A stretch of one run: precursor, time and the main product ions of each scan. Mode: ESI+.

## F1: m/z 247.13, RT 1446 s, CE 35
INTENSE (> 25 %)	118.036 229.064 230.099
MODERATE (5–25 %)	183.982 200.887 210.789
FAINT (≤ 5 %)	132.127 135.070 202.256 218.789

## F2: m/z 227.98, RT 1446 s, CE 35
INTENSE (> 25 %)	186.955 210.110
MODERATE (5–25 %)	113.982 130.014 144.987 211.110 219.034
FAINT (≤ 5 %)	167.792 185.894 192.183

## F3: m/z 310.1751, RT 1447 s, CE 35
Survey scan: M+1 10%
INTENSE (> 25 %)	194.960 213.099
MODERATE (5–25 %)	115.924 125.949 292.169 293.173
FAINT (≤ 5 %)	97.991 167.020

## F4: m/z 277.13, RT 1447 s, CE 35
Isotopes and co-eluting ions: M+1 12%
INTENSE (> 25 %)	231.097 259.127
MODERATE (5–25 %)	109.870 155.998 192.037 215.073 235.215
FAINT (≤ 5 %)	210.037 241.194 267.997

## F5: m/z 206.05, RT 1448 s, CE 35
INTENSE (> 25 %)	145.889

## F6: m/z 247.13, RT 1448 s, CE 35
INTENSE (> 25 %)	117.912 228.990 230.114
MODERATE (5–25 %)	183.944 200.969 210.838
FAINT (≤ 5 %)	72.082 150.061

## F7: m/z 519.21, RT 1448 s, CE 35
INTENSE (> 25 %)	439.350 461.724
MODERATE (5–25 %)	386.346 403.238 412.279 483.307 501.314
FAINT (≤ 5 %)	388.999 421.513 474.186 508.365

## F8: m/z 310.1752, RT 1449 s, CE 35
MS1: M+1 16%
INTENSE (> 25 %)	195.062 213.070
MODERATE (5–25 %)	115.953 292.107 293.138
FAINT (≤ 5 %)	304.358

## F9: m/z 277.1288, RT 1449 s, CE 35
INTENSE (> 25 %)	231.084 259.039
MODERATE (5–25 %)	109.972 156.075 192.032 215.101 235.121
FAINT (≤ 5 %)	137.868 210.117 235.881

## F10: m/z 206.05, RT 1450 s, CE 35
INTENSE (> 25 %)	145.909
FAINT (≤ 5 %)	188.001

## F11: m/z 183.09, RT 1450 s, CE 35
INTENSE (> 25 %)	141.886 146.938 164.934
MODERATE (5–25 %)	128.949

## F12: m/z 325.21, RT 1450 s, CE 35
INTENSE (> 25 %)	269.165
FAINT (≤ 5 %)	212.123 212.961 307.175

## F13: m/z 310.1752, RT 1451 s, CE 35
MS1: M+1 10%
INTENSE (> 25 %)	194.975 213.172
MODERATE (5–25 %)	115.977 125.927 292.137
FAINT (≤ 5 %)	98.036 167.133 293.099

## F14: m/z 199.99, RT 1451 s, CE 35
INTENSE (> 25 %)	158.971
MODERATE (5–25 %)	172.012 182.111
FAINT (≤ 5 %)	96.920 108.060 153.973 157.991

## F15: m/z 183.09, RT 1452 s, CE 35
INTENSE (> 25 %)	141.848 146.926 164.990
MODERATE (5–25 %)	128.931

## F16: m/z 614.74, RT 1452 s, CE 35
INTENSE (> 25 %)	257.006 350.088 484.962 535.320 579.200 600.037
MODERATE (5–25 %)	276.204 314.944 356.435 371.834 374.433 427.903 483.754 555.771 595.815 597.032
FAINT (≤ 5 %)	478.843

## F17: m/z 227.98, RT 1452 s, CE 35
INTENSE (> 25 %)	186.805 209.984
MODERATE (5–25 %)	113.932 115.053 182.146 183.113 211.061 219.187
FAINT (≤ 5 %)	110.005 137.980 138.940 153.195 155.986 199.994

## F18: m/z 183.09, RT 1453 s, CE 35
INTENSE (> 25 %)	141.845 146.944 165.006
MODERATE (5–25 %)	128.945

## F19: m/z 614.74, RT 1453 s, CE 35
INTENSE (> 25 %)	358.045 449.051 469.562 481.145 527.421 596.231 601.509
MODERATE (5–25 %)	352.360 361.682 407.765 411.330 413.226 468.251 471.068 480.487 482.299 484.154 493.009 501.995 503.512 514.093 517.174 522.914 579.109 585.092 595.348 597.901
FAINT (≤ 5 %)	259.122 540.231 578.105

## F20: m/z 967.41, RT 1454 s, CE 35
INTENSE (> 25 %)	283.142 649.325 705.245 716.585 826.193 921.755
MODERATE (5–25 %)	845.206

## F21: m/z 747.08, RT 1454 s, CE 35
INTENSE (> 25 %)	413.070 645.766 697.573
MODERATE (5–25 %)	257.741 279.855 368.273 715.765
FAINT (≤ 5 %)	490.274

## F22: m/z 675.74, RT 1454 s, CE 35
INTENSE (> 25 %)	351.137 395.135 465.210 531.373 561.765 578.268 617.438 626.014 638.217 640.108 656.875 657.942

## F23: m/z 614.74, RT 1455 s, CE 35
INTENSE (> 25 %)	277.154 355.301 502.991 516.164 517.076 597.490 601.045 606.559
MODERATE (5–25 %)	270.170 310.243 319.166 411.864 416.302 447.128 478.153 484.482 506.565 521.118 554.230 555.743 557.565 578.109 605.147

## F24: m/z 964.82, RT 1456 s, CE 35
INTENSE (> 25 %)	741.331 758.830 813.471 924.799
MODERATE (5–25 %)	658.181 679.752

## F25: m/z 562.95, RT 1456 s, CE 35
INTENSE (> 25 %)	244.972 271.304 308.050 377.677 417.391 418.005 431.822 465.327 473.257 492.241 538.840 541.797 545.311 551.164
MODERATE (5–25 %)	356.206 406.232 443.389 446.285 472.359 474.138 488.158 499.576 516.212 536.121 548.656

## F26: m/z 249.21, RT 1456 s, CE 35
INTENSE (> 25 %)	114.946 172.834
MODERATE (5–25 %)	116.880 175.003 231.012 232.053
FAINT (≤ 5 %)	101.026 193.093 203.895 205.019 208.163 226.755 239.842

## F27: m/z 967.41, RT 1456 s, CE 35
INTENSE (> 25 %)	527.674 868.649

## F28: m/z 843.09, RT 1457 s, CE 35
INTENSE (> 25 %)	575.315 636.224 701.117
MODERATE (5–25 %)	824.598

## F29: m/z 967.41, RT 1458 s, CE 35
INTENSE (> 25 %)	757.708 795.207 796.006 869.078 907.120
MODERATE (5–25 %)	729.129 851.317

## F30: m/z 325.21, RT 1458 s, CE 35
INTENSE (> 25 %)	268.185 269.236
MODERATE (5–25 %)	306.814

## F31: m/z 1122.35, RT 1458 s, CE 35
INTENSE (> 25 %)	759.287 790.177 878.255 890.051 990.078 991.300
MODERATE (5–25 %)	658.275 677.908 778.104 870.180 875.308 929.546 970.330 1061.926
FAINT (≤ 5 %)	297.960

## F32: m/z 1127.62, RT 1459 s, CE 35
INTENSE (> 25 %)	658.845

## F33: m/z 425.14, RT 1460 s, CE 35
INTENSE (> 25 %)	295.080 296.136
MODERATE (5–25 %)	175.080 277.144 278.070 406.905
FAINT (≤ 5 %)	177.175 228.987 259.990 261.051 263.315 278.933 389.094 392.401 416.761

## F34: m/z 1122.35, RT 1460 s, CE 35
INTENSE (> 25 %)	567.174 666.823 790.093 890.118 990.054 991.115
MODERATE (5–25 %)	537.932 878.213 879.273 1047.623
FAINT (≤ 5 %)	422.935

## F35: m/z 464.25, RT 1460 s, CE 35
INTENSE (> 25 %)	310.246
MODERATE (5–25 %)	195.069 349.203 446.096
FAINT (≤ 5 %)	212.956 270.260 376.729 454.872

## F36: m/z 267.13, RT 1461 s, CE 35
INTENSE (> 25 %)	249.158
MODERATE (5–25 %)	119.934

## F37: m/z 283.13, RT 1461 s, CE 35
INTENSE (> 25 %)	182.058 237.103 265.102
MODERATE (5–25 %)	241.061 266.221
FAINT (≤ 5 %)	135.058 151.112 165.064 195.046 213.034 219.167 239.106 241.979 247.259

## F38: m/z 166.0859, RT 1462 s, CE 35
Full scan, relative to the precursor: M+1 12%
INTENSE (> 25 %)	119.932
MODERATE (5–25 %)	148.978

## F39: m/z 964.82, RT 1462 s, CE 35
INTENSE (> 25 %)	617.859 621.773 711.184 960.655

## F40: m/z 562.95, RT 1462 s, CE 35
INTENSE (> 25 %)	270.122 291.056 408.267 429.032 430.396 494.335 499.093 512.207 526.582 535.483 537.796 544.526 545.424 548.277 551.917 554.060
MODERATE (5–25 %)	294.191 302.953 334.917 348.317 367.223 397.179 397.996 400.394 429.795 432.855 434.063 465.341 472.767 475.752 483.279 489.532 509.621
FAINT (≤ 5 %)	414.312 513.451

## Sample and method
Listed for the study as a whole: food metagenome, blank sample
Acquired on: LTQ-FT (Thermo Fisher Scientific)
Sample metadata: organism: food metagenome; food: Pork sausage Vienna
Study: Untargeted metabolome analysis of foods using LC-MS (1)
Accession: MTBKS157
